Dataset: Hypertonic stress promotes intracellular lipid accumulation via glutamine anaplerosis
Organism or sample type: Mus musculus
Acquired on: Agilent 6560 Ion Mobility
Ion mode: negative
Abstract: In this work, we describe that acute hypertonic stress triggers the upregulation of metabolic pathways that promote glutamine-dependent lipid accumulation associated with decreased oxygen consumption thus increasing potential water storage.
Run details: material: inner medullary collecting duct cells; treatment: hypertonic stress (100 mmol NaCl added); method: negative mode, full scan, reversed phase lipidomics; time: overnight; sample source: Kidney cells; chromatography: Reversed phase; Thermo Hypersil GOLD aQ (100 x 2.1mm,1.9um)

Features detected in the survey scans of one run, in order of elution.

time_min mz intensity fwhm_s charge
12.18 663.5927 8.6e3 38 -
12.18 867.5395 8.3e3 8 -
12.18 564.5436 8.1e3 7 -
12.18 467.4461 8.0e3 11 -
12.18 851.0527 7.8e3 18 -
12.18 621.0322 7.7e3 21 -
12.20 1601.0872 2.4e4 11 1
12.20 677.6079 1.7e4 30 1
12.20 848.5708 1.2e4 8 -
12.20 286.9976 8.4e3 16 -
12.20 495.4414 8.1e3 17 -
12.20 895.0560 8.0e3 61 -
12.22 441.0106 9.4e3 16 -
12.22 583.0278 9.1e3 16 -
12.22 329.0046 8.8e3 11 -
12.22 639.0368 8.7e3 12 -
12.22 909.0590 8.6e3 63 -
12.22 887.0547 8.5e3 61 -
12.22 889.0564 8.3e3 65 -
12.22 615.0358 7.6e3 13 -
12.22 969.0632 7.6e3 59 -
12.23 906.6152 1.4e4 6 1
12.23 509.0212 8.8e3 16 -
12.23 721.6360 8.1e3 10 -
12.23 379.0086 7.8e3 10 -
12.23 763.0432 7.8e3 20 -
12.25 721.0401 8.9e3 10 -
12.25 301.0036 8.4e3 16 -
12.27 593.5507 1.8e4 10 1
12.27 1641.0950 1.6e4 6 1
12.28 673.4848 1.5e4 10 -
12.28 1565.0697 1.4e4 6 1
12.28 1667.1110 1.4e4 8 1
12.28 635.5495 1.1e4 5 -
12.28 1582.1102 8.4e3 4 -
12.30 1456.0627 2.2e4 4 1
12.30 1608.1197 2.0e4 6 1
12.30 1634.1323 1.4e4 7 1
12.30 920.5637 1.4e4 7 1
12.30 1543.1073 8.9e3 17 -
12.30 1382.8144 8.6e3 5 1
12.30 144.9919 8.1e3 11 -
12.32 1591.0834 2.2e4 7 1
12.32 705.5161 1.8e4 7 -
12.32 691.5088 1.1e4 13 -
12.32 677.4349 9.0e3 6 -
12.33 1520.0809 1.0e4 5 1
12.35 768.5280 1.0e4 20 1
12.35 1445.0504 9.8e3 5 -
12.35 806.4957 9.6e3 8 -
12.35 662.4764 9.5e3 7 -
12.35 1546.0897 8.7e3 7 -
12.37 1547.0961 1.4e4 9 1
12.37 1611.1351 1.2e4 14 1
12.37 731.5308 1.1e4 8 -
12.37 699.4998 9.4e3 14 -
12.37 784.5886 7.7e3 4 -
12.38 849.5649 1.3e4 13 -
12.40 737.5372 1.3e4 13 -
12.40 185.0277 8.5e3 12 -
12.42 1391.0591 1.7e4 7 1
12.42 1625.0686 9.9e3 8 1
12.42 1693.1258 7.8e3 8 1
12.43 1575.0619 9.3e3 5 1
12.45 722.6183 2.2e4 9 1
12.45 1651.0804 1.6e4 7 1
12.45 1502.1456 1.5e4 8 1
12.45 1520.2738 1.2e4 6 1
12.45 1573.1526 9.0e3 4 1
12.45 1517.1828 7.6e3 9 -
12.47 1522.0784 2.2e4 21 1
12.47 850.6197 1.9e4 10 1
12.47 1417.0749 1.6e4 8 1
12.47 832.5566 1.5e4 6 1
12.47 1601.0685 1.1e4 8 1
12.48 675.5358 2.2e4 7 1
12.48 1564.1187 1.8e4 16 -
12.48 1512.0507 1.5e4 4 1
12.48 848.5473 1.0e4 17 -
12.48 903.5245 7.6e3 9 -
12.50 1583.0558 1.2e4 6 -
12.50 1659.0858 8.1e3 6 1
12.52 1567.0860 2.3e4 12 -
12.52 1462.0299 1.6e4 8 1
12.52 1520.0543 1.5e4 7 1
12.52 1475.0897 1.4e4 12 1
12.53 1609.0686 2.0e4 7 1
12.53 1577.0837 9.0e3 27 -
12.53 1512.0923 8.1e3 6 -
12.55 798.5603 2.4e4 11 -
12.55 721.5022 1.2e4 8 -
12.55 585.4853 1.0e4 4 -
12.55 840.5177 9.7e3 8 -
12.57 522.4896 2.0e4 7 1
12.57 1271.0169 1.4e4 5 -
12.57 1636.0880 1.2e4 17 -
12.57 1603.1024 9.6e3 27 -
12.58 815.5058 2.2e4 12 -
12.58 797.5346 2.1e4 8 -
12.58 1420.0401 1.3e4 16 1
12.60 743.5421 2.0e4 23 -
12.62 794.5363 2.3e4 13 1
12.62 929.5375 1.5e4 20 -
12.62 1565.1185 1.5e4 21 -
12.62 649.5594 1.1e4 6 -
12.63 1621.1324 2.3e4 19 1
12.63 820.5504 2.0e4 40 -
12.63 1653.1290 8.0e3 7 1
12.63 465.0166 7.8e3 24 -
12.65 1524.0862 1.6e4 24 -
12.65 726.5112 1.3e4 8 -
12.65 1464.0585 1.2e4 31 1
12.67 1566.1199 1.5e4 23 1
12.67 904.5743 1.4e4 15 1
12.67 433.0132 7.8e3 35 -
12.67 579.0266 7.7e3 51 -
12.67 259.0011 7.6e3 11 -
12.68 239.0597 2.0e4 7 -
12.68 313.0784 1.7e4 7 -
12.68 782.5273 1.5e4 5 -
12.68 841.5220 1.2e4 12 -
12.68 842.5307 1.1e4 8 -
12.68 930.5697 8.7e3 7 -
12.68 1549.0950 8.4e3 20 -
12.68 341.0052 8.4e3 48 -
12.68 677.0350 8.2e3 49 -
12.68 357.0055 8.2e3 9 -
12.68 423.0125 7.9e3 17 -
12.68 339.0078 7.9e3 14 -
12.68 747.0441 7.8e3 39 -
12.68 839.0511 7.5e3 17 -
12.70 445.0152 8.2e3 16 -
12.70 1647.1352 8.2e3 23 -
12.70 791.0451 8.0e3 12 -
12.70 541.0262 7.9e3 27 -
12.70 415.0122 7.8e3 9 -
12.70 1631.1176 7.8e3 5 -
12.70 204.9907 7.7e3 13 -
12.70 405.0144 7.7e3 43 -
12.72 896.5646 2.3e4 14 -
12.72 832.5121 1.2e4 11 -
12.72 787.0466 8.1e3 20 -
12.72 519.0224 8.1e3 23 -
12.72 383.0111 8.0e3 15 -
12.72 549.0254 7.9e3 14 -
12.72 661.0316 7.8e3 9 -
12.72 527.0233 7.8e3 17 -
12.72 651.0345 7.8e3 22 -
12.72 331.0011 7.8e3 19 -
12.72 639.0335 7.7e3 49 -
12.73 782.4971 2.4e4 11 1
12.73 732.5158 2.4e4 9 1
12.73 1518.0805 2.1e4 9 1
12.73 1492.0681 1.2e4 9 -
12.73 401.0056 9.2e3 5 -
12.73 591.0293 9.2e3 11 -
12.73 280.9997 8.8e3 16 -
12.73 727.0390 8.7e3 40 -
12.73 449.0135 8.6e3 15 -
12.73 547.0232 8.4e3 26 -
12.73 751.0444 8.2e3 20 -
12.73 389.0092 8.1e3 18 -
12.73 515.0205 8.0e3 23 -
12.73 363.0082 8.0e3 19 -
12.73 615.0324 7.9e3 23 -
12.73 879.0537 7.7e3 29 -
12.73 645.0316 7.7e3 31 -
12.73 765.0463 7.7e3 33 -
12.73 757.0446 7.6e3 22 -
12.73 563.5394 7.6e3 8 -
12.73 307.0037 7.6e3 16 -
12.73 437.0173 7.6e3 17 -
12.73 385.0088 7.5e3 11 -
12.75 665.6079 2.4e4 26 1
12.75 758.5276 1.5e4 12 1
12.75 770.5373 1.4e4 10 1
12.75 647.5981 1.1e4 19 -
12.75 594.5120 1.1e4 8 1
12.75 735.6507 9.8e3 45 -
12.75 1612.1205 9.6e3 10 1
12.75 471.0154 8.7e3 7 -
12.75 319.0025 8.5e3 17 -
12.75 589.5562 8.1e3 9 -
12.75 637.0326 7.8e3 43 -
12.75 497.0197 7.7e3 22 -
12.75 399.0111 7.6e3 33 -
12.77 661.5573 1.8e4 17 1
12.77 1544.1018 1.8e4 9 1
12.77 612.5214 1.3e4 17 -
12.77 1552.0950 1.1e4 14 1
12.77 665.5535 1.0e4 4 -
12.77 1578.0990 8.2e3 23 1
12.77 842.5801 8.0e3 12 -
12.77 1628.1139 7.9e3 24 1
12.78 367.3582 1.9e4 6 -
12.82 1589.1815 2.3e4 8 1
12.82 1488.0805 2.3e4 6 1
12.82 1454.0667 1.7e4 9 1
12.82 1526.1030 1.0e4 13 -
12.83 1484.0374 1.7e4 9 1
12.85 1539.1360 1.7e4 15 1
12.85 1554.1903 1.3e4 6 -
12.85 746.5733 1.0e4 6 -
12.86 1527.1393 2.1e4 10 1
12.86 1427.0986 1.4e4 14 1
12.86 833.5763 1.1e4 9 -
12.86 1412.0496 7.7e3 5 1
12.88 1433.0725 1.6e4 6 1
12.88 1525.0898 1.1e4 24 -
12.88 1618.1951 1.0e4 13 1
12.88 1487.1285 1.0e4 5 -
12.90 708.5456 2.3e4 8 -
12.90 795.5892 1.9e4 10 -
12.90 1495.1111 1.5e4 30 -
12.90 1438.0591 1.3e4 9 1
12.90 1459.0891 8.3e3 8 1
12.91 1585.0745 1.7e4 10 1
12.91 1465.0767 1.2e4 16 -
12.91 1637.1028 1.1e4 30 1
12.93 763.5480 1.6e4 4 -
12.93 1396.0159 1.0e4 5 1
12.95 1422.0341 1.2e4 6 1
12.95 1512.0726 9.5e3 19 -
12.95 858.5434 7.9e3 9 -
12.96 904.6063 2.4e4 11 1
12.96 1542.1257 2.4e4 10 -
12.96 929.5372 2.0e4 8 1
12.96 1491.0942 1.9e4 17 -
12.96 1568.1634 1.1e4 9 1
12.96 1563.1195 7.9e3 7 -
12.98 1629.1289 1.9e4 8 1
12.98 1584.1546 1.7e4 11 1
12.98 1558.1430 1.7e4 22 -
12.98 1623.1670 1.4e4 13 1
12.98 819.5376 1.3e4 6 -
12.98 1523.1155 8.0e3 13 -
12.98 1398.0315 7.7e3 7 1
13.00 1580.1494 2.4e4 7 -
13.00 1440.0770 2.0e4 15 1
13.00 661.6136 2.0e4 23 1
13.00 1450.0632 1.4e4 8 -
13.00 1451.0912 1.1e4 13 -
13.01 1632.1886 2.1e4 10 1
13.01 1554.1300 2.0e4 10 -
13.01 1596.1542 1.6e4 13 1
13.01 867.6044 1.5e4 22 -
13.01 663.6249 1.3e4 10 -
13.01 1553.1060 7.5e3 7 -
13.03 1489.1456 1.2e4 9 1
13.05 824.5531 1.4e4 18 -
13.05 1288.0559 1.4e4 6 1
13.05 1622.1662 1.3e4 14 -
13.05 1262.0409 1.2e4 4 1
13.05 194.9890 1.0e4 8 -
13.05 594.5121 1.0e4 8 -
13.05 226.9959 8.7e3 8 -
13.05 259.0010 7.7e3 7 -
13.06 1557.1617 2.3e4 10 -
13.06 1515.1620 1.7e4 14 1
13.06 1452.0958 1.2e4 14 1
13.08 1454.1110 1.9e4 13 1
13.08 1300.0755 1.1e4 6 1
13.10 882.5977 2.2e4 9 1
13.10 1416.0782 1.4e4 16 1
13.10 1390.0644 1.3e4 9 1
13.10 808.5137 1.2e4 20 -
13.11 1655.1362 2.3e4 21 1
13.11 1681.1593 2.2e4 9 1
13.11 1603.1154 2.0e4 8 1
13.11 850.5931 1.6e4 15 1
13.11 1458.0897 1.4e4 19 1
13.11 1563.0918 1.1e4 5 1
13.11 1649.0905 9.7e3 6 1
13.11 185.0278 8.2e3 8 -
13.13 1671.1401 2.5e4 7 1
13.13 1697.1554 1.6e4 11 1
13.13 1630.1149 1.4e4 6 -
13.13 1587.0981 1.3e4 24 1
13.13 1675.1166 8.5e3 6 1
13.13 784.5416 7.6e3 8 -
13.15 1631.1419 2.4e4 10 1
13.15 1637.1017 1.9e4 8 1
13.16 593.4092 1.4e4 22 1
13.16 325.1851 8.0e3 27 -
13.18 835.5898 2.3e4 9 -
13.18 832.5731 2.3e4 7 1
13.18 914.6441 1.4e4 6 1
13.20 679.6231 1.9e4 22 1
13.20 605.5869 1.8e4 10 1
13.20 649.6122 1.6e4 25 -
13.20 705.6397 9.1e3 24 -
13.20 777.6896 7.9e3 17 -
13.20 399.0093 7.8e3 6 -
13.20 725.0431 7.7e3 10 -
13.20 661.0363 7.6e3 54 -
13.21 693.6381 1.4e4 12 1
13.21 423.0093 8.1e3 27 -
13.21 775.0452 8.1e3 21 -
13.21 793.6879 8.0e3 26 -
13.23 1436.8616 2.4e4 8 1
13.23 906.6203 2.0e4 5 1
13.23 922.5789 2.0e4 7 1
13.23 858.5911 1.7e4 9 -
13.23 755.5440 1.2e4 15 -
13.23 859.5824 1.2e4 8 -
13.23 1419.0960 9.8e3 11 -
13.23 1517.0904 9.7e3 5 -
13.23 1551.1214 7.9e3 9 -
13.25 824.5733 1.7e4 13 -
13.25 1462.8776 1.6e4 6 1
13.25 1602.1517 1.4e4 6 1
13.25 1533.1569 1.2e4 4 -
13.25 1483.1023 1.1e4 33 -
13.25 799.5523 1.1e4 5 -
13.25 852.6072 9.8e3 6 -
13.26 640.6251 2.1e4 9 1
13.28 795.5575 1.5e4 16 -
13.28 1647.1444 1.4e4 8 1
13.28 1588.1527 1.2e4 7 1
13.28 1642.1848 1.2e4 6 1
13.28 846.5506 1.1e4 7 -
13.30 860.5900 2.0e4 10 -
13.30 796.5496 1.3e4 12 -
13.31 690.5084 1.5e4 8 1
13.31 185.1191 8.5e3 5 -
13.31 185.3665 8.2e3 8 -
13.33 1632.1327 2.3e4 10 1
13.33 931.5531 8.2e3 12 1
13.35 194.5837 1.6e4 7 -
13.35 194.8356 1.5e4 7 2
13.35 1450.0852 1.4e4 8 1
13.35 195.0877 1.0e4 7 -
13.36 1434.0739 1.8e4 10 1
13.36 201.1584 1.5e4 8 -
13.36 201.4141 1.4e4 8 -
13.36 201.6693 1.1e4 7 -
13.36 194.3316 9.6e3 7 -
13.36 200.9033 8.5e3 7 -
13.36 172.9450 8.3e3 6 -
13.36 173.1864 8.2e3 6 -
13.36 1544.0951 7.6e3 7 1
13.38 654.5318 2.2e4 11 1
13.38 179.4820 1.1e4 7 -
13.38 179.2375 1.0e4 7 -
13.38 178.9939 8.1e3 9 -
13.38 185.6145 8.0e3 9 -
13.40 1460.0881 2.3e4 13 1
13.40 239.0595 2.0e4 6 -
13.40 784.5120 1.6e4 11 1
13.40 208.0729 7.7e3 7 -
13.40 185.8624 7.6e3 9 -
13.41 165.0395 1.5e4 4 -
13.41 1658.1546 1.3e4 10 1
13.41 638.5374 9.8e3 6 1
13.43 1675.1704 2.0e4 7 1
13.43 772.5859 1.4e4 7 1
13.43 162.9828 9.5e3 34 -
13.43 1488.1093 8.6e3 16 1
13.43 176.9981 8.4e3 16 -
13.45 635.5973 1.3e4 30 1
13.45 827.6196 1.3e4 8 1
13.45 785.5781 1.0e4 16 -
13.45 173.0455 9.9e3 16 -
13.45 129.0190 9.2e3 32 -
13.46 1495.1085 1.5e4 31 -
13.46 145.0501 8.1e3 12 -
13.48 803.6156 1.0e4 6 -
13.48 1238.0411 8.6e3 8 1
13.48 1250.0425 8.4e3 8 1
13.49 106.4758 1.2e4 6 -
13.49 106.6755 9.8e3 6 -
13.49 593.5281 8.9e3 10 -
13.49 1264.0574 8.9e3 8 1
13.49 117.0189 7.8e3 12 -
13.51 1102.0490 1.4e4 8 1
13.53 1390.1264 2.2e4 9 1
13.53 624.5217 1.3e4 10 1
13.53 1252.0550 9.6e3 9 1
13.55 860.7711 2.5e4 7 1
13.55 834.7561 1.7e4 8 1
13.55 1240.0547 7.9e3 7 1
13.56 1364.1031 1.9e4 7 1
13.56 1416.1386 1.8e4 8 1
13.56 1468.0844 1.0e4 19 -
13.56 688.5264 9.4e3 18 -
13.58 1344.0845 2.1e4 8 1
13.58 772.5540 1.8e4 13 1
13.59 1110.0370 1.5e4 13 1
13.59 1441.1060 1.1e4 12 1
13.61 1515.0931 1.2e4 9 -
13.61 622.5250 9.4e3 9 -
13.61 185.0281 7.6e3 14 -
13.63 843.5978 1.8e4 7 -
13.63 957.5683 1.5e4 9 1
13.63 692.6624 8.5e3 52 -
13.63 1450.8779 8.1e3 8 1
13.63 244.9878 7.9e3 14 -
13.64 719.6554 1.3e4 63 -
13.64 1577.1527 1.0e4 24 -
13.64 1679.1331 9.4e3 7 1
